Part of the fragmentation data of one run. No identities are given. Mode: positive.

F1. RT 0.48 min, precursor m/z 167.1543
84.9598 100
102.9703 18
120.0810 26
120.9810 7
121.0843 9
143.9970 6
167.1543 36

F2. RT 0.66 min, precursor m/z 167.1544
84.9598 100
102.9703 18
120.0809 22
120.9810 7
121.0843 9
125.9864 5
143.9971 5
167.1544 25

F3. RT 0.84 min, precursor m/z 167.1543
84.9598 100
102.9703 16
120.0810 24
120.9809 7
121.0843 8
143.9969 5
167.1543 20

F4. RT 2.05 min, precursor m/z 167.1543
84.9597 100
102.9703 17
120.0809 14
120.9810 6
121.0843 5
125.9865 4
143.9969 4
167.1543 14

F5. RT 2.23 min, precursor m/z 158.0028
55.9349 33
70.9582 5
72.0811 9
72.9374 17
78.9972 14
88.9684 9
90.9477 13
90.9766 8
97.0076 52
106.9920 84
107.9505 11
111.9684 8
112.1122 5
113.9638 66
125.0027 100
125.9612 7
128.9510 53
131.9745 24
135.9457 24
141.9586 5
146.9615 21
153.9559 8

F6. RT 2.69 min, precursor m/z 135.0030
55.9543 36
81.0701 50
88.0216 53
91.0542 100
97.0076 68
107.0855 55
126.9557 42
135.0028 53

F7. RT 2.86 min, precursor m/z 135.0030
58.9107 41
72.0811 62
91.0544 100
93.0699 80
107.0857 59
118.0653 53
125.0027 79

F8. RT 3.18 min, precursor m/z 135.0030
55.0343 26
91.0543 100
100.9777 30
118.0652 31

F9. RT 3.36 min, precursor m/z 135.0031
51.8961 41
71.0295 53
72.0811 98
73.0651 54
86.0966 82
91.0542 90
93.8755 48
118.0654 100
125.9248 52

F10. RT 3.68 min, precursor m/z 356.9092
90.9766 100
119.8540 6
128.9480 7
220.9345 60
288.9210 34
310.3632 7

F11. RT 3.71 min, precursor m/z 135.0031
70.9705 32
72.0810 100
86.0964 46
91.0542 51

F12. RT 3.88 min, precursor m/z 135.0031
56.9990 33
66.0752 33
68.9831 33
71.0292 38
72.0811 100
78.9436 35
79.0768 34
86.0967 29
91.0542 99
91.8900 56
107.0856 37

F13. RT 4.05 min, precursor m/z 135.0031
54.9069 31
72.0812 100
107.0857 51
107.8547 29
118.1467 37
123.8643 30
135.0028 58

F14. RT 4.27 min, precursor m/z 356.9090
80.9480 7
81.0986 4
90.9766 100
96.9220 6
122.9487 5
129.0018 5
138.0495 5
220.9345 61
288.9222 17
336.9391 5

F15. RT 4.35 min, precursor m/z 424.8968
62.0333 6
90.9766 100
94.1317 6
113.0405 7
118.9432 8
182.1509 7
198.8096 7
220.9341 44
227.1983 7
244.9976 7
288.9216 17
344.3433 7
363.0959 7

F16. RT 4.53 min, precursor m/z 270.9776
72.9592 5
82.9450 10
90.9766 32
95.0365 4
135.0031 100
156.0976 5
173.9609 4
204.9567 7
237.1841 5
240.8170 5
254.2113 7

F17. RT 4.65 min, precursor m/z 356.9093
59.9702 4
90.9766 100
107.1320 5
131.8606 6
179.1466 5
195.8783 5
220.9344 56
236.9725 5
253.0636 7
288.9219 20
354.8203 5

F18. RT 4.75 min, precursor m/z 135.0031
62.9822 37
71.0295 44
72.0811 100
86.0965 46
91.0542 41
107.0855 70
118.0655 33
132.0580 26

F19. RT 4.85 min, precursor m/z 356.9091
68.0728 4
72.0936 5
90.9766 100
128.0473 4
139.0680 5
145.9273 5
196.0459 5
220.9345 51
256.2950 5
268.1224 5
288.9223 18
295.3205 5

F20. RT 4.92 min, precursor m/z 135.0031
61.9985 36
71.0294 61
72.0811 100
73.9515 35
107.0857 97
118.0654 49
135.0030 47

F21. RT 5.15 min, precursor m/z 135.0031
63.9440 38
71.0294 75
72.0283 45
72.0810 100
91.0543 64
94.9475 41
107.0857 83

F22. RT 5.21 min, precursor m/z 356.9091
53.0791 5
82.9451 6
90.9766 100
99.9329 5
122.0522 6
163.0093 6
220.2708 7
220.9344 49
288.9225 16
295.2670 5
308.7737 6

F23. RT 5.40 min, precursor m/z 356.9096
51.0317 6
80.9481 10
88.1058 6
90.9766 100
158.9643 7
218.1362 8
220.9345 67
245.8455 7
288.9223 29
313.2457 7

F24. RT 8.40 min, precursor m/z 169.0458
84.9598 22
85.9632 5
86.9557 8
86.9640 5
88.9526 17
100.0242 9
106.9632 5
110.0089 4
111.0442 4
113.9639 4
118.0350 48
123.0806 4
128.0195 34
129.0201 6
136.0457 19
146.0300 100
147.0252 7
147.0310 9
148.0273 4
164.0402 15

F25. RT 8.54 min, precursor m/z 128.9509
77.9989 9
84.0444 7
86.0064 6
87.0040 100
96.0093 11
97.0076 4
111.9684 5
113.9638 75

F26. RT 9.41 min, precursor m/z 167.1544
84.9598 100
102.9703 21
120.0809 17
120.9810 6
121.0843 6
125.9865 4
128.0194 4
143.9971 7
146.0300 4
167.1544 20

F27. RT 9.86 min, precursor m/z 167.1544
84.9598 100
102.9703 18
120.0809 13
120.9810 6
121.0843 7
143.9971 6
167.1543 23

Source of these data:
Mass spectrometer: Q Exactive
Run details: run type: blank
Dataset: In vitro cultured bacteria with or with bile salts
